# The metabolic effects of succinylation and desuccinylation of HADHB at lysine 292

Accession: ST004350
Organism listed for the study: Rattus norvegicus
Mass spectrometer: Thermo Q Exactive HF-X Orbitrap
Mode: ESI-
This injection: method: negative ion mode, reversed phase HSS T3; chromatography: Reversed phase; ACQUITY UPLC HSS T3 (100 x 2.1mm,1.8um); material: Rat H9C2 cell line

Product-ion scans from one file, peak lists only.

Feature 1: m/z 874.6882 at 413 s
{74.0235, 782}
{78.9577, 781}
{116.9270, 999}
{152.9950, 272}
{281.2463, 502}
{283.2633, 180}
{301.0163, 161}
{436.3391, 901}
{437.3386, 571}
{485.2790, 228}

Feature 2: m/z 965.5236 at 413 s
{74.0235, 133}
{78.9578, 999}
{96.9681, 142}
{116.9270, 156}
{152.9948, 355}
{241.0116, 438}
{281.2464, 159}
{283.2630, 348}
{301.0107, 194}
{331.2652, 269}

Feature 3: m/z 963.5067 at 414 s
{74.0236, 999}
{78.9577, 930}
{152.9948, 450}
{241.0122, 308}
{283.2634, 245}
{301.0219, 166}
{329.2489, 160}
{436.3391, 592}
{437.3399, 676}
{438.3418, 172}

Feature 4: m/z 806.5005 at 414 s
{78.9578, 462}
{152.9945, 325}
{224.0695, 119}
{255.2318, 511}
{281.2462, 863}
{282.2512, 622}
{283.2623, 999}
{284.2676, 452}
{285.2383, 56}
{311.2965, 65}

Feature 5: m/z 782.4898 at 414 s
{59.0127, 82}
{78.9577, 575}
{96.9676, 86}
{152.9946, 580}
{255.2320, 999}
{256.2333, 109}
{283.2630, 131}
{301.0163, 80}
{303.2315, 114}
{391.2256, 59}

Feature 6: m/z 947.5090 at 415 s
{78.9578, 999}
{96.9681, 198}
{116.9270, 201}
{152.9950, 519}
{196.0354, 92}
{241.0118, 384}
{255.2326, 472}
{281.2471, 237}
{283.2626, 411}
{301.0163, 153}

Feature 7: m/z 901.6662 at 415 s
{78.9577, 716}
{152.9944, 224}
{196.0384, 117}
{241.0098, 139}
{281.2463, 999}
{282.2507, 242}
{283.2625, 275}
{379.3169, 388}
{380.3185, 581}
{464.3188, 99}

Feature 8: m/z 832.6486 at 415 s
{78.9578, 457}
{134.8929, 109}
{152.9948, 403}
{241.0124, 88}
{255.2326, 193}
{279.2325, 139}
{281.2468, 999}
{282.2519, 79}
{311.1660, 94}
{311.2974, 521}

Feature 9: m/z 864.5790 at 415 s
{78.9577, 999}
{96.9681, 175}
{116.9270, 215}
{152.9946, 513}
{241.0116, 255}
{255.2315, 386}
{281.2464, 259}
{283.2622, 245}
{301.0275, 170}
{327.2315, 201}

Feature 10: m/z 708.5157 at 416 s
{61.9876, 71}
{78.9577, 481}
{152.9943, 185}
{168.0428, 117}
{187.1662, 628}
{224.0702, 119}
{255.2322, 99}
{281.2462, 999}
{282.2505, 117}
{283.2622, 78}

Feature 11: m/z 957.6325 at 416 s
{74.0235, 523}
{78.9577, 995}
{140.0108, 458}
{196.0383, 628}
{239.2381, 455}
{281.2466, 155}
{436.2801, 999}
{436.3388, 465}
{437.2796, 106}
{437.3385, 95}

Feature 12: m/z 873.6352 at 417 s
{74.0235, 242}
{78.9577, 857}
{116.9271, 75}
{140.0108, 434}
{152.9948, 101}
{196.0383, 571}
{239.2380, 366}
{436.2801, 999}
{436.3388, 352}
{437.2797, 94}
